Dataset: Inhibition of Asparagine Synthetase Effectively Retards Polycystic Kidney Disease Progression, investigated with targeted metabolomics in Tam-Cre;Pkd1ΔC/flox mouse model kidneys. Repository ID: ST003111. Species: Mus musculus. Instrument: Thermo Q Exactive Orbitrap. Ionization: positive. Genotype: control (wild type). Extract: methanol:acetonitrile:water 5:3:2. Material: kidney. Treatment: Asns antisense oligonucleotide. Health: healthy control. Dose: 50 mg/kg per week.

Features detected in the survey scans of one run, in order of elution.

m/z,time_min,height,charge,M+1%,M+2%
78.175,2.03,3.3e5,-,-,-
762.507,2.03,2.9e5,-,-,-
317.196,2.03,2.3e5,-,-,-
227.164,2.03,1.9e5,-,-,-
790.575,2.03,1.7e5,-,-,-
271.227,2.03,1.2e5,-,-,-
295.227,2.04,1.1e6,1,24,-
186.131,2.04,3.1e5,-,-,-
437.178,2.04,2.3e5,-,-,-
130.522,2.04,2.0e5,-,-,-
213.600,2.04,1.9e5,-,-,-
494.812,2.04,1.8e5,-,-,-
99.081,2.04,1.3e5,-,-,-
421.265,2.04,1.2e5,-,-,-
320.295,2.04,1.4e6,1,22,-
318.300,2.04,1.0e6,1,22,-
299.110,2.04,8.9e5,1,15,-
353.230,2.04,5.9e5,1,23,-
313.237,2.04,5.3e5,1,20,-
432.223,2.04,3.6e5,-,-,-
731.607,2.04,3.1e5,-,-,-
228.269,2.04,2.6e5,-,-,-
166.086,2.04,1.8e5,-,-,-
358.295,2.04,1.8e5,-,-,-
812.545,2.04,1.3e5,-,-,-
424.759,2.04,1.1e5,-,-,-
440.337,2.05,8.3e5,1,31,-
277.128,2.05,6.7e5,1,14,-
387.274,2.05,2.5e5,-,-,-
272.186,2.05,2.0e5,-,-,-
203.091,2.05,1.7e5,-,-,-
157.050,2.05,1.4e5,-,-,-
763.510,2.05,1.3e5,-,-,-
302.305,2.05,1.0e6,1,20,-
405.285,2.05,5.1e5,1,20,-
347.222,2.05,4.1e5,-,-,-
427.267,2.05,3.3e5,-,-,-
817.594,2.05,2.6e5,-,-,-
199.075,2.05,1.9e5,-,-,-
181.086,2.05,1.3e5,-,-,-
606.413,2.05,1.3e5,-,-,-
84.398,2.05,1.3e5,-,-,-
602.411,2.05,1.2e5,-,-,-
807.573,2.05,1.1e5,-,-,-
429.248,2.05,1.1e5,-,-,-
329.316,2.06,1.9e6,1,19,-
124.087,2.06,5.8e5,-,-,-
580.361,2.06,4.4e5,1,27,-
258.279,2.06,3.7e5,-,-,-
284.295,2.06,2.2e5,1,30,-
464.337,2.06,2.1e5,-,-,-
103.087,2.06,1.3e5,-,-,-
113.071,2.06,5.6e5,-,-,-
110.071,2.06,5.4e5,-,-,-
526.293,2.06,2.8e5,1,41,-
225.196,2.06,1.3e5,-,-,-
199.169,2.06,1.2e5,-,-,-
502.293,2.07,3.5e5,-,-,-
213.142,2.07,2.0e5,-,-,-
149.023,2.07,1.9e5,-,-,-
672.422,2.07,1.5e5,-,-,-
828.559,2.07,1.4e5,-,-,-
361.201,2.07,1.1e5,-,-,-
87.177,2.07,1.1e5,-,-,-
81.731,2.07,1.1e5,-,-,-
290.284,2.07,5.4e5,1,17,-
211.133,2.07,3.1e5,-,-,-
608.393,2.07,2.4e5,1,43,-
84.510,2.07,2.3e5,-,-,-
136.022,2.07,1.9e5,-,-,-
223.096,2.07,1.6e5,-,-,-
269.211,2.07,1.5e5,-,-,-
785.538,2.07,1.1e5,-,-,-
650.439,2.07,1.8e6,1,39,9
446.327,2.07,1.1e6,1,27,-
124.087,2.07,6.4e5,-,-,-
101.071,2.07,4.3e5,-,-,-
272.222,2.07,2.2e5,-,-,-
763.023,2.07,2.0e5,-,-,-
740.507,2.07,1.6e5,2,92,-
784.538,2.07,1.4e5,-,-,-
317.660,2.07,1.3e5,-,-,-
429.191,2.07,1.3e5,-,-,-
105.091,2.07,1.1e5,-,-,-
340.357,2.07,1.1e5,-,-,-
518.322,2.08,1.8e6,1,26,5
282.279,2.08,1.4e6,1,19,-
416.337,2.08,9.9e5,1,24,-
69.070,2.08,9.4e5,-,-,-
352.291,2.08,4.6e5,-,-,-
316.660,2.08,3.9e5,2,40,-
270.315,2.08,3.9e5,-,-,-
143.143,2.08,3.7e5,-,-,-
366.264,2.08,2.8e5,-,-,-
310.664,2.08,2.4e5,-,-,-
804.552,2.08,2.3e5,1,46,82
377.233,2.08,1.5e5,-,-,-
466.352,2.08,1.3e5,-,-,-
534.295,2.08,1.1e5,-,-,-
422.326,2.08,1.6e6,1,25,-
296.146,2.08,1.4e6,2,28,-
343.787,2.08,6.4e5,2,28,-
180.138,2.08,2.5e5,-,-,-
523.300,2.08,2.1e5,2,68,-
718.495,2.08,2.1e5,2,76,-
500.379,2.08,2.0e5,-,-,-
318.279,2.08,2.0e5,-,-,-
306.152,2.08,1.8e5,-,-,-
814.631,2.08,1.5e5,-,-,-
161.154,2.08,1.1e5,-,-,-
546.353,2.09,1.1e6,1,27,-
260.222,2.09,5.3e5,-,-,-
250.178,2.09,3.9e5,-,-,-
706.538,2.09,3.3e5,-,-,-
330.675,2.09,2.3e5,-,-,-
84.510,2.09,2.2e5,-,-,-
537.315,2.09,2.2e5,2,80,-
188.071,2.09,2.1e5,-,-,-
696.482,2.09,1.9e5,2,86,-
674.469,2.09,1.8e5,2,72,-
630.442,2.09,1.8e5,2,62,-
99.014,2.09,1.7e5,-,-,-
652.456,2.09,1.6e5,2,85,-
152.071,2.09,1.3e5,-,-,-
213.146,2.09,1.1e6,1,11,-
85.076,2.09,9.9e5,-,-,-
310.162,2.09,6.4e5,-,-,-
540.366,2.09,1.8e5,-,-,-
331.675,2.09,1.5e5,-,-,-
193.159,2.09,1.4e5,-,-,-
131.094,2.09,1.2e5,-,-,-
482.324,2.10,1.8e6,1,28,-
191.164,2.10,3.6e5,-,-,-
255.159,2.10,3.3e5,-,-,-
302.284,2.10,1.1e6,1,14,42
404.207,2.10,9.5e5,1,26,-
223.064,2.10,7.9e5,-,-,-
328.137,2.10,6.5e5,1,25,-
264.269,2.10,4.5e5,-,-,-
409.162,2.10,4.2e5,-,-,-
338.261,2.10,4.0e5,-,-,-
608.429,2.10,2.2e5,2,53,-
707.542,2.10,1.8e5,-,-,-
267.122,2.10,1.5e5,-,-,-
224.063,2.10,1.5e5,-,-,-
564.403,2.10,1.4e5,-,-,-
442.353,2.11,8.7e5,1,24,-
305.312,2.11,3.3e5,-,-,-
813.619,2.11,2.7e5,-,-,-
550.278,2.11,1.8e5,-,-,-
314.342,2.11,1.6e5,-,-,-
113.071,2.11,2.0e6,-,-,-
228.269,2.11,1.6e6,1,18,-
76.075,2.11,1.4e6,-,-,-
140.082,2.11,1.1e6,-,-,-
202.078,2.11,1.0e6,-,-,-
302.306,2.11,9.2e5,-,-,-
91.055,2.11,7.9e5,-,-,-
212.237,2.11,7.4e5,-,-,-
295.227,2.11,5.2e5,1,25,-
76.326,2.11,3.5e5,-,-,-
76.075,2.11,3.4e5,-,-,-
616.177,2.11,3.3e5,1,46,-
179.092,2.11,2.9e5,-,-,-
775.547,2.11,2.7e5,1,36,-
151.112,2.11,2.1e5,-,-,-
586.416,2.11,1.9e5,-,-,-
744.555,2.11,1.9e5,-,-,-
811.669,2.11,1.8e5,1,62,-
737.579,2.11,1.7e5,-,-,-
813.684,2.11,1.7e5,-,-,-
90.055,2.11,1.6e5,-,-,-
112.520,2.11,1.6e5,-,-,-
796.619,2.11,1.5e5,-,-,-
357.301,2.11,1.3e5,-,-,-
177.164,2.11,1.2e5,-,-,-
785.653,2.11,1.1e5,-,-,-
331.248,2.11,1.8e6,1,17,-
279.094,2.11,3.5e5,-,-,-
313.238,2.11,3.2e5,-,-,-
151.075,2.11,2.5e5,-,-,-
134.097,2.11,1.9e5,-,-,-
84.081,2.11,1.9e5,-,-,-
506.360,2.11,1.5e5,-,-,-
199.181,2.11,1.3e5,-,-,-
76.325,2.11,1.2e5,-,-,-
397.324,2.11,1.1e5,-,-,-
153.127,2.11,1.1e5,-,-,-
401.217,2.11,1.1e5,-,-,-
472.342,2.12,8.3e5,1,35,-
115.050,2.12,4.3e5,-,-,-
353.230,2.12,4.1e5,-,-,-
99.055,2.12,3.9e5,-,-,-
76.039,2.12,3.8e5,-,-,-
97.076,2.12,3.7e5,-,-,-
352.793,2.12,2.9e5,-,-,-
206.067,2.12,2.5e5,-,-,-
87.055,2.12,2.5e5,-,-,-
513.824,2.12,1.8e5,-,-,-
778.574,2.12,1.7e5,-,-,-
582.377,2.12,1.3e5,-,-,-
184.073,2.12,1.3e5,-,-,-
79.029,2.12,1.1e5,-,-,-
768.591,2.12,1.7e6,1,50,11
732.554,2.12,9.3e5,1,43,-
622.408,2.12,9.2e5,1,26,-
88.066,2.12,8.7e5,-,-,-
766.575,2.12,7.4e5,1,56,-
744.591,2.12,5.1e5,1,51,-
242.284,2.12,4.9e5,-,-,-
816.591,2.12,4.7e5,-,-,-
88.178,2.12,3.9e5,-,-,-
84.286,2.12,3.4e5,-,-,-
81.619,2.12,3.3e5,-,-,-
90.067,2.12,2.9e5,-,-,-
752.559,2.12,2.8e5,-,-,-
192.138,2.12,2.7e5,-,-,-
431.756,2.12,1.9e5,-,-,-
746.570,2.12,1.9e5,-,-,-
87.401,2.12,1.8e5,-,-,-
816.703,2.12,1.8e5,-,-,-
720.554,2.12,1.7e5,-,-,-
535.335,2.12,1.6e5,2,84,-
557.348,2.12,1.6e5,-,-,-
854.570,2.12,1.5e5,-,-,-
796.585,2.12,1.4e5,-,-,-
772.586,2.12,1.4e5,-,-,-
677.458,2.12,1.4e5,-,-,-
742.575,2.12,1.3e5,-,-,-
90.179,2.12,1.3e5,-,-,-
175.112,2.12,1.2e5,-,-,-
419.756,2.12,1.2e5,-,-,-
84.621,2.12,1.2e5,-,-,-
357.173,2.13,4.2e5,1,18,-
718.575,2.13,1.6e5,-,-,-
181.122,2.13,1.4e5,-,-,-
805.555,2.13,1.2e5,-,-,-
491.309,2.13,3.0e5,2,55,-
330.300,2.13,1.8e5,-,-,-
260.168,2.14,9.1e5,1,15,-
558.421,2.14,2.2e5,-,-,-
694.465,2.14,2.1e5,1,44,-
297.133,2.14,1.8e5,-,-,-
451.320,2.14,1.6e5,-,-,-
833.587,2.14,1.5e5,-,-,-
659.481,2.14,1.2e5,-,-,-
311.185,2.14,5.9e5,-,-,-
74.060,2.14,4.9e5,-,-,-
299.183,2.14,3.5e5,-,-,-
327.008,2.14,3.5e5,-,-,-
329.005,2.14,3.2e5,-,-,-
294.227,2.14,2.6e5,-,-,-
178.123,2.14,2.6e5,-,-,-
468.368,2.14,2.4e5,-,-,-
469.296,2.14,2.1e5,2,47,-
103.087,2.14,2.0e5,-,-,-
331.002,2.14,1.2e5,-,-,-
198.185,2.15,7.2e5,-,-,-
171.138,2.15,2.7e5,-,-,-
277.201,2.15,2.4e5,-,-,-
299.201,2.15,1.6e5,-,-,-
404.220,2.15,8.4e5,1,21,-
409.175,2.15,7.2e5,1,21,-
194.154,2.15,6.7e5,-,-,-
398.241,2.15,3.1e5,-,-,-
431.206,2.15,2.6e5,-,-,-
348.326,2.15,2.5e5,-,-,-
262.086,2.15,2.4e5,-,-,-
430.235,2.15,1.5e5,-,-,-
832.507,2.15,1.5e5,-,-,-
384.322,2.15,1.3e5,-,-,-
757.556,2.15,1.1e5,-,-,-
393.286,2.16,1.0e6,1,22,-
376.259,2.16,5.8e5,-,-,-
386.327,2.16,5.3e5,1,26,-
474.358,2.16,4.9e5,1,27,-
312.326,2.16,2.8e5,1,28,-
421.317,2.16,1.6e5,-,-,-
788.480,2.16,1.3e5,-,-,-
838.626,2.16,1.2e5,-,-,-
437.193,2.16,1.3e6,1,25,-
494.254,2.16,8.5e5,1,34,-
460.269,2.16,8.4e5,1,28,-
838.547,2.16,5.0e5,1,58,-
255.582,2.16,3.0e5,-,-,-
744.453,2.16,1.8e5,-,-,-
700.427,2.16,1.8e5,-,-,-
235.133,2.16,1.4e5,-,-,-
499.281,2.16,1.3e5,-,-,-
299.149,2.16,1.1e5,-,-,-
458.254,2.16,1.1e6,1,25,-
281.138,2.16,2.5e5,-,-,-
177.055,2.16,2.4e5,-,-,-
453.167,2.16,2.1e5,-,-,-
149.023,2.16,1.7e5,-,-,-
223.096,2.16,1.4e5,-,-,-
135.081,2.16,1.4e5,-,-,-
472.269,2.16,1.3e5,-,-,-
177.127,2.16,1.1e5,-,-,-
295.190,2.17,1.7e5,-,-,-
249.206,2.17,1.6e5,-,-,-
656.401,2.17,1.5e5,-,-,-
271.188,2.17,1.4e5,-,-,-
544.338,2.17,1.2e5,-,-,-
288.641,2.17,1.1e5,-,-,-
612.375,2.17,1.5e5,-,-,-
254.284,2.18,9.2e5,1,17,-
594.377,2.18,3.0e5,1,30,-
172.170,2.18,2.4e5,-,-,-
256.300,2.18,2.0e5,-,-,-
297.243,2.18,1.5e5,-,-,-
330.337,2.18,1.3e5,-,-,-
550.387,2.18,1.1e5,-,-,-
215.110,2.19,3.3e5,-,-,-
455.385,2.19,1.4e5,-,-,-
616.463,2.19,1.5e5,-,-,-
637.468,2.19,1.3e5,2,75,-
412.342,2.20,1.6e5,1,26,-
84.510,2.20,1.6e5,-,-,-
297.076,2.20,1.4e5,-,-,-
498.400,2.20,1.4e5,-,-,-
201.185,2.20,1.2e5,-,-,-
450.358,2.20,7.1e5,1,30,-
298.347,2.20,4.0e5,1,20,-
318.316,2.20,2.9e5,1,28,-
212.201,2.21,2.0e5,-,-,-
256.227,2.21,1.1e5,-,-,-
681.202,2.21,1.1e5,-,-,-
85.076,2.22,1.7e6,-,-,-
371.327,2.22,1.6e6,1,21,-
649.421,2.22,1.3e5,-,-,-
637.175,2.22,2.3e5,-,-,-
625.918,2.22,1.7e5,2,110,-
659.188,2.22,1.4e5,-,-,-
191.143,2.22,1.4e5,-,-,-
615.455,2.22,1.4e5,2,83,-
544.406,2.22,1.1e5,-,-,-
660.176,2.22,1.1e5,2,68,-
616.652,2.23,1.8e5,-,-,-
636.924,2.23,1.7e5,-,-,-
286.310,2.23,1.6e5,-,-,-
648.181,2.23,1.6e5,-,-,-
500.380,2.23,1.5e5,-,-,-
627.156,2.23,1.4e5,2,95,-
647.931,2.23,1.3e5,2,90,-
281.295,2.23,1.2e5,-,-,-
87.092,2.23,8.4e5,-,-,-
111.092,2.23,6.0e5,-,-,-
113.107,2.23,2.2e5,-,-,-
456.353,2.23,1.8e5,-,-,-
627.407,2.23,1.7e5,2,62,-
638.414,2.23,1.3e5,-,-,-
638.163,2.23,1.1e5,-,-,-
310.235,2.24,1.0e6,1,15,-
170.096,2.24,9.3e5,1,17,-
212.616,2.24,8.5e5,2,22,-
233.130,2.24,2.9e5,-,-,-
605.143,2.24,2.3e5,2,67,-
626.168,2.24,2.2e5,-,-,-
616.401,2.24,1.9e5,-,-,-
615.663,2.24,1.8e5,-,-,-
412.327,2.24,1.5e5,-,-,-
270.243,2.24,1.3e5,-,-,-
567.382,2.24,1.1e5,-,-,-
592.898,2.24,2.9e5,2,70,-
614.911,2.24,2.4e5,2,68,-
594.137,2.24,2.1e5,2,70,-
209.154,2.24,1.3e5,-,-,-
799.195,2.24,1.2e5,3,140,-
227.201,2.24,1.2e5,-,-,-
647.769,2.24,1.1e5,3,69,-
219.095,2.25,4.2e5,-,-,-
594.388,2.25,4.0e5,-,-,-
593.149,2.25,3.9e5,-,-,-
582.142,2.25,3.4e5,2,40,-
583.381,2.25,3.4e5,2,64,-
604.155,2.25,2.7e5,-,-,-
605.394,2.25,2.6e5,2,85,-
603.419,2.25,2.6e5,2,79,-
581.891,2.25,2.4e5,2,79,-
603.905,2.25,2.2e5,2,109,-
570.885,2.25,2.2e5,2,66,-
625.432,2.25,2.1e5,2,57,-
786.506,2.25,1.7e5,-,-,-
99.014,2.25,1.6e5,-,-,-
637.427,2.25,1.6e5,-,-,-
593.442,2.25,1.5e5,-,-,-
646.474,2.25,1.5e5,-,-,-
561.619,2.25,1.4e5,-,-,-
573.613,2.25,1.3e5,-,-,-
368.301,2.25,1.3e5,-,-,-
674.505,2.25,1.2e5,-,-,-
581.406,2.25,3.9e5,2,67,-
572.375,2.25,3.3e5,-,-,-
572.124,2.25,3.0e5,2,52,-
769.844,2.25,3.0e5,3,98,-
571.136,2.25,2.9e5,2,42,-
755.169,2.25,2.8e5,3,131,-
615.162,2.25,2.3e5,-,-,-
561.368,2.25,2.1e5,1,59,-
